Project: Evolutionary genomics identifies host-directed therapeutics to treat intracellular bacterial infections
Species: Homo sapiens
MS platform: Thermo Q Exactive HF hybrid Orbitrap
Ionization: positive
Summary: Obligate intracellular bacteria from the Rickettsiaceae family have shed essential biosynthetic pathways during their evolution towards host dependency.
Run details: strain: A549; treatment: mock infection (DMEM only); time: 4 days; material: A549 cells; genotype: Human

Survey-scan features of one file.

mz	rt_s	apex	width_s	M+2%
530.2187	514	4.0e5	4	-
171.0763	514	3.4e5	2	-
190.0636	514	3.2e5	3	-
254.1109	514	3.0e5	2	-
838.1288	514	2.7e5	2	-
225.1686	514	2.5e5	2	-
173.0834	514	9.1e5	3	-
325.1902	514	7.4e5	3	-
148.0736	514	4.4e5	4	-
146.1651	514	4.2e5	16	-
214.1051	514	3.4e5	19	-
278.1604	514	3.0e5	2	-
157.0632	514	2.8e5	2	-
87.0632	515	2.6e6	4	-
384.1496	515	2.5e6	4	-
106.1023	515	1.9e6	3	-
232.1289	515	1.9e6	3	-
303.2079	515	1.7e6	3	-
248.1128	515	1.6e6	3	-
303.1447	515	1.3e6	4	-
535.2503	515	1.2e6	4	-
298.1769	515	9.1e5	2	-
366.1393	515	8.3e5	5	-
133.0687	515	7.1e5	3	-
246.1446	515	6.6e5	3	-
150.0951	515	5.2e5	4	-
320.1589	515	5.0e5	2	-
149.0233	515	4.5e5	70	-
156.0791	515	4.3e5	4	-
224.2006	515	2.8e5	12	-
331.0020	515	2.6e5	12	-
278.1054	515	2.4e5	9	-
214.0772	515	8.0e5	30	-
247.0579	515	7.4e5	4	-
214.1012	515	7.1e5	4	-
663.2342	515	7.0e5	2	-
453.1876	515	2.9e5	2	-
341.1010	515	2.9e5	2	-
77.0389	516	4.5e5	2	-
210.5795	516	2.6e5	5	-
259.2791	516	1.0e6	2	-
291.1179	516	8.1e5	3	-
431.1922	516	5.5e5	2	-
86.0964	516	5.1e5	9	-
198.1236	516	5.0e5	4	-
378.0685	516	3.9e5	2	-
316.1625	516	3.9e5	3	-
70.0228	516	3.0e5	2	-
296.0658	516	1.5e6	3	-
125.0001	516	1.5e6	3	-
256.9484	516	1.0e6	2	-
460.2051	516	9.7e5	2	-
64.7772	516	9.3e5	4	-
64.7783	516	6.5e5	4	-
70.0218	516	3.9e5	3	-
284.1062	517	5.0e5	4	-
389.1790	517	4.5e5	4	-
199.1806	517	2.6e5	70	-
681.9031	517	2.6e5	4	-
77.0390	517	4.5e5	6	-
109.0686	517	2.6e6	1	-
105.1103	517	5.3e5	4	-
125.0002	518	8.5e5	2	-
346.0088	518	7.7e5	3	-
250.0853	518	2.6e5	3	-
304.0659	519	2.8e6	3	-
665.1279	519	2.7e6	3	-
427.1191	519	2.2e6	3	-
660.1729	519	1.7e6	3	-
405.2088	519	1.2e6	3	-
468.1459	519	9.3e5	3	-
276.0710	519	8.6e5	3	-
80.5177	519	7.9e5	3	-
194.0446	519	7.2e5	2	-
286.0557	519	7.1e5	3	-
88.0393	519	6.5e5	4	-
416.2248	519	6.2e5	3	-
258.0614	519	5.9e5	5	-
339.1031	519	5.7e5	2	-
212.0553	519	5.5e5	3	-
91.0581	519	5.4e5	4	-
80.5192	519	5.0e5	3	-
565.1980	519	3.7e5	3	-
347.1923	519	3.6e5	4	-
472.2401	519	3.6e5	3	-
130.1590	519	3.1e5	20	-
164.1360	519	3.1e5	3	-
501.2315	519	2.8e5	3	-
524.1720	519	2.7e5	3	-
314.1466	519	2.6e5	12	-
76.0393	519	2.5e5	6	-
230.1133	519	1.7e6	5	-
430.1380	519	1.7e6	3	-
60.0445	519	8.4e5	5	-
566.1819	519	4.7e5	3	-
387.2707	519	3.5e5	3	-
278.1605	519	2.9e5	4	-
61.0313	519	2.4e5	3	-
108.0623	520	3.2e5	4	-
198.1765	520	2.8e5	29	-
146.9803	520	2.4e5	22	-
63.0633	520	9.0e5	4	-
366.0404	520	2.6e5	5	-
89.0758	520	2.4e6	4	-
255.1450	520	1.9e6	4	-
453.2635	520	3.3e5	3	-
512.1719	520	3.2e5	2	-
114.0662	521	1.8e6	5	-
276.1552	521	1.4e6	4	-
93.0738	521	2.7e6	14	-
162.0760	521	1.3e6	6	-
74.0964	521	1.3e6	23	-
106.0862	521	1.2e6	5	-
258.1443	521	9.2e5	3	-
297.1080	521	2.5e5	3	-
87.0552	522	7.8e5	2	-
457.1118	522	3.7e5	5	-
270.1640	522	3.0e5	4	-
366.2132	522	2.9e5	5	-
134.0811	522	2.8e5	6	-
123.0552	522	2.4e6	9	-
120.0655	522	4.9e5	4	-
118.0862	522	2.0e6	33	-
454.1302	522	1.4e6	3	-
536.0385	522	2.5e5	4	-
430.2293	522	2.4e5	3	-
171.0052	523	9.6e5	4	-
155.0426	523	9.4e5	3	-
116.0342	523	8.3e5	3	-
88.0757	523	6.5e5	45	-
322.1060	523	4.4e5	3	-
157.0607	523	3.6e5	10	-
359.2399	523	3.3e5	5	-
359.2651	523	2.7e5	9	-
315.1661	523	2.4e5	3	-
84.0443	523	2.1e6	1	-
319.1399	523	1.7e6	5	-
106.0862	523	1.5e6	16	-
98.9841	523	1.4e6	9	-
260.1967	523	8.7e5	4	-
199.1883	523	7.2e5	72	-
361.1979	523	3.9e5	6	-
294.1811	523	3.7e5	5	-
188.0317	523	2.8e5	4	-
290.1344	523	2.7e5	3	-
322.1871	524	2.4e6	6	-
554.9646	524	2.3e5	8	-
214.0796	524	7.9e5	7	-
472.1487	524	5.0e5	5	-
77.0389	524	4.6e5	3	-
214.1490	524	2.4e5	4	-
286.1395	525	2.4e5	10	-
159.1491	525	2.9e6	4	-
302.2184	525	2.1e6	4	-
147.5552	525	3.1e5	3	-
173.0613	525	3.1e5	3	-
592.2078	525	2.3e5	3	-
86.0569	526	2.8e6	3	-
85.0477	526	1.6e6	4	-
149.0575	526	1.3e6	3	-
131.0337	526	6.6e5	3	-
85.0284	526	5.3e5	3	-
107.0703	526	2.6e5	51	-
131.0532	526	2.7e6	4	-
361.1828	526	2.1e6	5	-
469.1299	526	1.7e6	5	-
170.0424	526	9.0e5	3	-
132.0624	526	6.8e5	4	-
171.0764	526	5.6e5	3	-
622.3369	526	4.9e5	4	-
200.1028	526	4.6e5	3	-
148.5680	526	4.0e5	3	-
318.0583	526	3.9e5	4	-
628.3294	526	3.2e5	9	-
80.0495	526	3.0e5	8	-
340.0403	526	2.4e5	5	-
621.3355	527	1.5e6	6	-
192.9871	527	1.4e6	5	-
304.1500	527	6.8e5	3	-
295.1133	527	6.7e5	3	-
384.9670	527	3.8e5	7	-
362.0220	527	3.6e5	5	-
88.1121	527	3.4e5	28	-
298.1321	527	2.9e5	3	-
193.1432	527	2.5e5	14	-
305.1562	527	2.5e5	4	-
377.2028	527	2.4e5	5	-
362.9848	527	5.9e5	7	-
346.1606	527	4.1e5	3	-
360.1411	527	3.4e5	2	-
133.0801	528	7.3e5	28	-
192.0241	528	4.5e5	5	-
214.9691	528	4.5e5	7	-
316.1152	528	4.4e5	3	-
222.1164	528	4.2e5	5	-
77.0389	528	3.6e5	4	-
214.0772	529	7.2e5	27	-
189.1729	530	2.4e6	4	-
201.0869	530	1.6e6	4	-
183.1469	530	1.5e6	4	-
112.1120	530	5.6e5	49	-
117.1022	530	4.8e5	3	-
166.1204	530	3.7e5	2	-
373.7007	530	3.6e5	4	-
113.0709	530	3.2e5	4	-
289.1504	530	3.1e5	5	-
125.0709	530	2.7e5	25	-
122.0811	530	2.3e6	25	-
328.1501	530	1.7e6	4	-
294.1810	530	1.5e6	3	-
380.1661	530	1.1e6	3	-
182.9851	530	6.2e5	20	-
798.9401	530	4.3e5	6	-
457.1660	530	4.0e5	8	-
199.0691	530	3.9e5	5	-
456.1622	530	3.6e5	3	-
364.7242	530	3.6e5	2	-
188.9034	530	3.0e5	2	-
210.1576	530	2.9e5	5	-
187.4521	530	2.6e5	3	-
728.4400	530	2.5e5	4	-
61.0398	530	8.5e5	26	-
95.0491	530	7.5e5	58	-
119.0685	530	5.9e5	75	-
222.0971	531	2.2e6	3	-
203.0526	531	1.0e6	3	-
64.0159	531	8.5e5	15	-
88.0757	531	6.0e5	18	-
282.1181	531	4.3e5	6	-
219.0476	531	2.7e5	3	-
214.0697	531	2.4e5	13	-
204.0979	531	8.8e5	4	-
600.2982	531	7.1e5	3	-
799.4416	531	4.6e5	5	-
260.1240	531	4.1e5	6	-
345.1766	531	4.0e5	6	-
622.2800	531	3.6e5	3	-
801.4172	531	3.0e5	6	-
408.0430	531	2.5e5	5	-
302.1344	532	1.1e6	5	-
790.4264	532	2.7e5	4	-
529.2613	532	4.6e5	3	-
77.0390	532	4.1e5	6	-
182.1024	532	3.9e5	6	-
214.1462	532	2.6e5	22	-
354.2131	532	2.5e5	4	-
100.0758	532	2.0e6	4	-
238.0449	532	1.6e6	5	-
322.1065	532	1.3e6	3	-
198.0523	532	4.7e5	5	-
431.1188	532	3.7e5	4	-
373.2554	532	2.9e5	3	-
472.6087	533	9.1e5	3	-
292.1025	533	8.8e5	5	-
374.1555	533	7.5e5	3	-
301.1504	533	4.7e5	7	-
539.3077	533	4.6e5	3	-
525.1691	533	3.5e5	3	-
433.2042	533	2.6e5	2	-
490.1765	533	2.4e5	4	-
332.0949	533	2.3e6	5	-
708.4091	533	2.6e5	4	-
74.0964	534	1.1e6	6	-
345.2241	534	7.6e5	3	-
329.0912	534	2.5e5	3	-
114.0662	534	1.7e6	3	-
564.3175	534	1.0e6	3	-
274.0919	534	7.4e5	5	-
787.4762	534	4.4e5	4	-
493.2786	534	3.7e5	4	-
362.1555	534	2.9e5	3	-
252.1078	534	2.3e5	6	-
260.1967	534	1.4e6	3	-
280.1025	534	3.4e5	3	-
702.3778	534	3.2e5	3	-
214.1016	535	7.5e5	9	-
141.9586	535	2.4e5	15	-
429.1977	535	2.4e5	10	-
204.1474	536	2.0e6	3	-
402.0939	536	1.9e6	3	-
241.0794	536	4.5e5	4	-
158.1288	536	4.3e5	3	-
332.6923	536	2.4e5	8	-
360.1498	536	9.1e5	5	-
74.0600	536	6.6e5	21	-
423.7284	536	4.6e5	4	-
365.1052	537	1.5e6	8	-
343.1233	537	3.7e5	5	-
833.4587	537	5.7e5	3	-
114.0662	537	1.7e6	3	-
312.1164	537	4.6e5	2	-
252.6390	537	3.6e5	5	-
142.9480	537	3.1e5	8	-
405.1435	538	4.5e5	3	-
98.9841	539	2.1e6	2	-
655.8379	539	3.6e5	3	-
195.0029	539	7.9e5	4	-
367.1208	539	6.3e5	4	-
124.0869	539	5.5e5	5	-
251.1233	539	4.8e5	3	-
577.3504	539	4.3e5	3	-
144.9821	539	3.8e5	2	-
362.1654	539	3.1e5	4	-
216.9848	539	2.6e5	3	-
133.0607	539	1.6e6	3	-
61.0398	539	8.1e5	2	-
488.2352	539	2.7e5	3	-
93.0738	540	1.9e6	9	-
98.9842	540	1.8e6	2	-
114.0662	540	1.8e6	8	-
106.0863	540	1.4e6	8	-
74.0964	540	1.1e6	7	-
370.0521	540	9.6e5	3	-
389.1778	540	4.1e5	3	-
738.3952	540	3.0e5	3	-
214.0738	540	2.8e5	5	-
716.0642	540	2.4e5	4	-
177.0869	540	1.2e6	3	-
136.0617	540	1.0e6	9	-
712.0480	540	3.8e5	3	-
130.1590	540	2.6e5	8	-
695.1326	540	2.4e5	2	-
405.1978	541	6.0e5	3	-
290.0804	541	4.7e5	4	-
634.3567	541	3.9e5	5	-
655.1540	541	1.1e6	3	-
529.3455	541	2.7e5	3	-
245.0588	542	4.2e5	3	-
248.1239	542	3.6e5	3	-
218.1135	542	3.5e5	3	-
100.0215	542	2.9e5	3	-
123.0552	542	2.4e6	15	-
219.0974	542	1.7e6	3	-
162.0219	542	7.7e5	3	-
637.1569	542	7.1e5	4	-
333.1763	542	5.9e5	4	-
77.2722	542	4.2e5	3	-
291.0645	542	4.0e5	3	-
355.7553	542	3.7e5	6	-
84.0451	542	3.4e5	3	-
222.1162	542	3.3e5	3	-
146.1651	542	3.1e5	3	-
77.2735	542	2.9e5	3	-
741.9083	543	2.4e6	3	-
742.1591	543	2.3e6	3	-
741.6579	543	1.4e6	3	-
233.0589	543	1.4e6	3	-
742.4100	543	9.6e5	4	-
830.9926	543	6.5e5	2	-
732.7463	543	4.3e5	3	-
634.6072	543	4.2e5	4	-
76.0223	543	4.0e5	3	-
309.6152	543	3.6e5	3	-
322.1873	543	3.5e5	5	-
868.4093	543	3.5e5	3	-
306.5773	543	3.4e5	2	-
487.7851	543	3.2e5	4	-
359.2648	543	3.2e5	3	-
142.0321	543	3.2e5	3	-
103.1230	543	3.0e5	3	-
357.2498	543	2.9e5	5	-
414.2707	543	2.5e5	2	-
799.4485	543	3.7e5	3	-
214.1052	543	3.0e5	4	-
538.1810	544	2.8e5	3	-
251.0695	545	2.0e6	3	16
116.0706	545	1.1e6	5	-
447.1721	545	8.7e5	3	-
361.1715	545	3.8e5	3	-
259.0858	545	3.5e5	3	-
799.9492	545	3.0e5	3	-
426.7378	545	1.0e6	4	-
114.0913	545	9.6e5	39	-
628.8243	545	8.2e5	4	-
150.9790	545	6.9e5	5	-
635.3614	545	5.3e5	2	-
632.1264	545	4.9e5	2	-
359.2399	545	3.9e5	3	-
608.2558	545	2.9e5	3	-
190.9715	545	2.8e5	2	-
184.9854	545	2.5e5	15	-
249.1078	545	1.9e6	2	-
93.0738	545	1.7e6	4	-
342.0695	545	1.5e6	2	-
271.0745	545	1.2e6	4	-
198.0889	545	9.0e5	3	-
493.0253	545	8.2e5	2	-
186.0162	545	6.2e5	3	-
194.0481	545	6.1e5	4	-
196.0735	545	4.8e5	2	-
347.0250	545	4.3e5	2	-
234.0970	545	3.8e5	3	-
192.1381	545	2.8e5	63	-
332.1452	545	2.6e5	2	-
97.0284	546	9.5e5	3	-
91.7832	546	1.0e6	2	-
352.0555	546	1.0e6	2	-
91.7849	546	7.9e5	2	-
77.0390	546	6.6e5	5	-
414.0918	547	2.2e6	2	-
